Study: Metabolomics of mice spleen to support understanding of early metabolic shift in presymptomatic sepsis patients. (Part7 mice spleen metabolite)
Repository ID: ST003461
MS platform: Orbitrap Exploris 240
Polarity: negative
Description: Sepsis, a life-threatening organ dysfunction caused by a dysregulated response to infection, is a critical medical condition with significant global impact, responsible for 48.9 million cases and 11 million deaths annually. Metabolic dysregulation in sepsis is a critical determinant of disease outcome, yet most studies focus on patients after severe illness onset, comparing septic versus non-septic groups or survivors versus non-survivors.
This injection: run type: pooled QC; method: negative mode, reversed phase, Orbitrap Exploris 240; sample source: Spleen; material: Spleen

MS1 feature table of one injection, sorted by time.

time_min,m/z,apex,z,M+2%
0.03,326.792,7.3e4,-,-
0.06,349.829,8.3e4,1,-
0.08,347.832,9.6e4,-,-
0.10,169.925,1.1e5,-,-
0.11,209.834,1.1e5,-,-
0.11,157.899,1.0e5,-,-
0.11,219.952,6.4e4,-,-
0.12,167.928,3.2e5,-,-
0.12,207.837,2.9e5,-,-
0.12,163.847,1.3e5,-,-
0.12,161.850,1.2e5,-,-
0.13,153.913,1.1e5,-,-
0.13,123.878,8.0e4,-,-
0.13,148.879,6.3e4,-,-
0.14,112.986,3.9e5,-,-
0.14,205.840,3.0e5,-,-
0.14,213.873,7.8e4,-,-
0.16,189.871,8.9e4,-,-
0.16,122.894,6.4e4,-,-
0.18,177.957,4.8e5,-,-
0.19,348.859,2.4e5,-,-
0.19,184.957,7.5e4,-,-
0.19,496.790,6.4e4,1,-
0.19,654.720,5.7e4,1,-
0.20,465.787,2.0e5,1,-
0.20,102.934,1.1e5,-,-
0.20,188.933,8.4e4,-,-
0.20,362.875,8.0e4,1,-
0.22,656.715,2.7e5,1,12
0.22,461.795,1.3e5,-,-
0.22,274.859,1.1e5,1,-
0.22,232.931,8.1e4,-,-
0.22,148.919,6.5e4,-,-
0.23,511.793,2.2e5,1,-
0.23,494.790,1.3e5,1,-
0.23,349.868,9.9e4,-,-
0.23,611.718,7.3e4,1,34
0.23,188.942,6.9e4,-,-
0.23,100.953,5.6e4,-,-
0.24,98.907,4.1e5,-,-
0.24,344.866,2.5e5,1,22
0.24,307.856,2.1e5,-,-
0.24,136.910,2.0e5,-,-
0.24,308.864,1.8e5,-,-
0.24,100.905,1.4e5,-,-
0.24,144.943,1.4e5,-,-
0.24,334.838,1.2e5,-,-
0.24,453.787,1.0e5,-,-
0.24,182.897,1.0e5,-,-
0.24,554.720,8.8e4,-,-
0.24,121.913,8.3e4,-,-
0.24,210.884,7.3e4,-,-
0.24,138.907,7.2e4,-,-
0.24,262.858,6.4e4,-,-
0.24,335.862,6.3e4,-,-
0.24,236.759,6.0e4,-,-
0.25,157.872,4.4e5,-,-
0.25,180.900,3.0e5,-,-
0.25,326.830,1.8e5,1,34
0.25,232.764,1.8e5,-,-
0.25,234.761,1.2e5,-,-
0.25,126.881,1.2e5,-,-
0.25,159.869,1.2e5,-,-
0.25,416.797,9.2e4,1,-
0.25,128.878,8.3e4,-,-
0.25,482.790,7.5e4,-,-
0.25,330.887,7.1e4,-,-
0.25,334.864,6.9e4,-,-
0.25,298.835,6.0e4,-,-
0.26,199.936,7.5e4,-,-
0.26,178.880,7.2e4,-,-
0.31,230.766,9.6e4,-,-
0.31,159.887,6.3e4,-,-
0.33,127.870,4.6e5,-,-
0.35,98.907,1.9e5,-,-
0.36,112.986,4.0e5,-,-
0.36,138.860,7.9e4,-,-
0.47,123.878,9.2e4,-,-
0.54,129.867,1.2e5,-,-
0.54,315.864,1.2e5,-,-
0.61,116.928,2.4e5,-,-
0.61,463.794,1.2e5,-,-
0.65,221.842,1.2e5,-,-
0.68,189.871,1.5e5,-,-
0.70,205.840,4.9e5,-,-
0.70,207.837,4.7e5,-,-
0.70,187.874,2.1e5,-,-
0.70,161.850,1.9e5,-,-
0.70,163.847,1.9e5,-,-
0.70,209.834,1.6e5,-,-
0.70,213.873,1.1e5,-,-
0.70,148.879,8.1e4,-,-
0.70,197.808,8.1e4,-,-
0.70,242.887,6.9e4,-,-
0.70,210.879,6.2e4,-,-
0.71,143.884,1.0e5,-,-
0.72,112.986,5.0e5,-,-
0.75,123.878,1.1e5,-,-
0.75,145.881,7.2e4,-,-
0.77,129.936,2.0e5,-,-
0.77,129.867,1.6e5,-,-
0.77,238.875,1.3e5,-,-
0.77,252.916,8.1e4,-,-
0.77,165.844,7.3e4,-,-
0.77,171.879,5.6e4,-,-
0.81,352.853,7.5e4,-,-
0.86,265.890,8.3e4,-,-
0.86,173.926,7.8e4,-,-
0.86,293.885,7.4e4,-,-
0.86,85.947,5.6e4,-,-
0.87,116.929,2.3e5,-,-
0.87,219.863,1.9e5,-,-
0.87,275.918,8.1e4,-,-
0.87,228.846,5.9e4,-,-
0.89,482.789,5.7e4,-,-
0.90,163.941,3.8e5,-,-
0.90,239.903,3.1e5,-,-
0.90,162.839,3.0e5,-,-
0.90,136.910,3.0e5,-,-
0.90,344.866,2.9e5,1,-
0.90,136.863,2.8e5,-,-
0.90,126.881,2.7e5,-,-
0.90,153.913,2.4e5,-,-
0.90,170.871,2.3e5,-,-
0.90,154.947,2.1e5,-,-
0.90,172.868,1.4e5,-,-
0.90,334.838,1.2e5,1,48
0.90,138.907,1.2e5,-,-
0.90,152.979,1.1e5,-,-
0.90,326.830,1.0e5,1,38
0.90,164.836,1.0e5,-,-
0.90,205.936,8.0e4,-,-
0.90,142.947,7.2e4,-,-
0.90,498.785,7.1e4,-,-
0.90,117.936,6.8e4,-,-
0.90,308.865,6.6e4,-,-
0.90,193.877,6.5e4,-,-
0.90,161.926,6.3e4,-,-
0.90,237.931,6.1e4,-,-
0.90,209.927,5.8e4,-,-
0.90,212.882,5.6e4,-,-
0.92,229.874,3.6e5,-,-
0.92,170.941,3.3e5,-,-
0.92,233.931,2.4e5,-,-
0.92,143.935,2.1e5,-,-
0.92,128.878,1.7e5,-,-
0.92,133.907,1.5e5,-,-
0.92,196.941,1.3e5,-,-
0.92,91.912,1.3e5,-,-
0.92,197.940,1.2e5,-,-
0.92,182.897,1.0e5,-,-
0.92,150.983,1.0e5,-,-
0.92,200.933,9.4e4,-,-
0.92,183.848,8.9e4,-,-
0.92,153.900,8.5e4,-,-
0.92,248.887,8.4e4,-,-
0.92,125.899,8.1e4,-,-
0.92,215.926,7.6e4,-,-
0.92,155.910,7.6e4,-,-
0.92,92.920,6.5e4,-,-
0.92,285.909,6.0e4,-,-
0.92,103.920,5.8e4,-,-
0.93,123.902,2.0e5,-,-
0.93,223.902,1.8e5,-,-
0.93,169.907,8.4e4,-,-
0.93,220.909,7.6e4,-,-
0.94,231.871,1.1e5,-,-
0.94,187.861,1.0e5,-,-
0.94,210.885,8.2e4,-,-
0.94,189.858,7.6e4,-,-
0.94,275.880,6.6e4,-,-
0.94,238.858,6.5e4,-,-
0.95,134.988,4.3e5,-,-
0.95,157.872,3.8e5,-,-
0.95,160.842,3.2e5,-,-
0.95,256.955,1.7e5,-,-
0.95,236.930,1.5e5,-,-
0.95,257.914,1.1e5,-,-
0.95,159.869,1.1e5,-,-
0.95,210.950,7.2e4,-,-
0.96,162.983,1.3e5,-,-
0.96,226.900,7.9e4,-,-
0.96,258.916,6.1e4,-,-
0.96,136.984,5.7e4,-,-
0.97,219.845,1.7e5,-,-
0.97,246.965,9.1e4,-,-
0.97,145.941,5.8e4,-,-
0.98,597.152,8.0e4,-,-
0.99,248.904,1.1e5,-,-
1.00,102.949,4.6e5,-,-
1.00,294.880,2.3e5,1,40
1.00,320.886,1.8e5,-,-
1.00,434.867,1.7e5,1,22
1.00,303.913,8.9e4,-,-
1.02,402.917,3.8e5,1,35
1.02,304.871,3.3e5,1,49
1.02,131.984,3.0e5,1,-
1.02,386.939,2.8e5,1,39
1.02,302.874,2.7e5,-,-
1.02,179.936,2.4e5,-,-
